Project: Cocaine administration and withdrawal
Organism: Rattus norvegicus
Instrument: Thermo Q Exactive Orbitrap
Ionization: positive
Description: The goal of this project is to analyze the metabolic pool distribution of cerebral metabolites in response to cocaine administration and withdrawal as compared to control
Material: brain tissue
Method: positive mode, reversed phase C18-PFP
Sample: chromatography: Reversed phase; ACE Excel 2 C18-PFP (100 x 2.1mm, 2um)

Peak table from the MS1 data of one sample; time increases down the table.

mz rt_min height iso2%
154.8 0.50 1.2e5 -
146.3 0.52 8.0e5 -
154.2 0.52 1.1e5 -
138.2 0.53 3.1e5 -
149.0 0.53 1.7e5 -
163.0 0.53 1.3e5 -
123.0 0.54 6.5e6 14
150.9 0.54 3.3e6 16
218.8 0.54 1.1e6 -
105.1 0.54 1.0e6 -
166.8 0.54 6.6e5 -
119.1 0.54 1.8e5 -
194.8 0.54 1.1e5 -
232.9 0.54 1.1e5 -
136.9 0.55 6.0e5 -
139.0 0.55 4.7e5 -
219.8 0.55 3.1e5 -
234.7 0.55 1.8e5 18
164.8 0.55 3.6e5 -
103.3 0.55 3.6e5 -
133.0 0.55 3.4e5 19
220.8 0.55 3.4e5 -
166.2 0.55 2.7e5 -
121.0 0.55 1.3e5 -
246.9 0.55 1.1e5 -
178.9 0.56 1.9e5 -
89.3 0.56 1.3e5 -
147.2 0.57 3.0e6 -
207.0 0.61 2.6e5 -
243.0 0.61 1.4e5 -
562.7 0.61 1.2e5 -
168.9 0.61 6.0e5 -
107.1 0.61 4.7e5 -
191.0 0.61 4.5e5 17
274.9 0.61 2.2e5 -
342.8 0.61 1.9e5 -
494.8 0.61 1.6e5 -
326.8 0.61 1.6e5 -
426.7 0.61 1.5e5 -
646.6 0.61 1.4e5 -
478.7 0.61 1.4e5 -
358.8 0.61 1.3e5 -
290.9 0.61 1.3e5 -
410.8 0.61 1.1e5 -
510.7 0.61 1.1e5 -
178.2 0.62 1.2e5 -
213.1 0.62 4.0e5 -
194.2 0.62 3.7e5 -
197.1 0.62 2.0e5 -
280.8 0.62 1.4e5 -
296.8 0.62 1.3e5 -
175.2 0.63 8.3e6 -
156.1 0.63 1.9e6 -
164.1 0.63 2.4e5 -
180.1 0.63 1.8e5 -
128.2 0.63 1.6e5 -
246.3 0.63 1.0e5 -
106.2 0.64 1.4e6 -
104.2 0.64 1.2e6 -
222.1 0.64 6.2e5 -
142.1 0.64 4.8e5 -
206.1 0.64 3.9e5 -
339.0 0.64 1.7e5 -
320.9 0.64 1.5e5 -
318.2 0.64 1.1e5 -
90.1 0.64 9.6e6 1
367.1 0.64 9.6e5 -
133.2 0.64 4.3e5 -
292.9 0.64 3.3e5 -
324.9 0.64 2.1e5 -
126.1 0.64 2.0e5 -
134.2 0.64 2.0e5 -
308.9 0.64 1.6e5 -
361.9 0.64 1.1e5 -
147.1 0.65 1.2e7 -
184.1 0.65 8.6e6 -
329.8 0.65 5.2e5 -
216.1 0.65 4.5e5 -
398.9 0.65 2.7e5 -
215.1 0.65 1.5e5 -
441.2 0.65 1.2e5 -
130.2 0.65 1.8e5 -
277.1 0.65 1.5e5 -
162.2 0.66 5.5e6 -
258.1 0.66 4.1e6 -
120.2 0.66 2.2e6 -
132.2 0.66 4.0e5 -
306.9 0.66 2.0e5 -
333.7 0.66 1.2e5 -
270.0 0.66 1.1e5 -
148.1 0.67 6.7e6 2
334.8 0.67 3.9e5 -
207.9 0.67 1.4e5 -
299.8 0.67 1.3e5 -
198.1 0.67 1.1e6 -
327.7 0.67 2.0e5 -
265.1 0.67 1.3e5 -
121.2 0.68 7.2e5 -
166.1 0.68 1.5e6 7
170.1 0.68 6.3e5 -
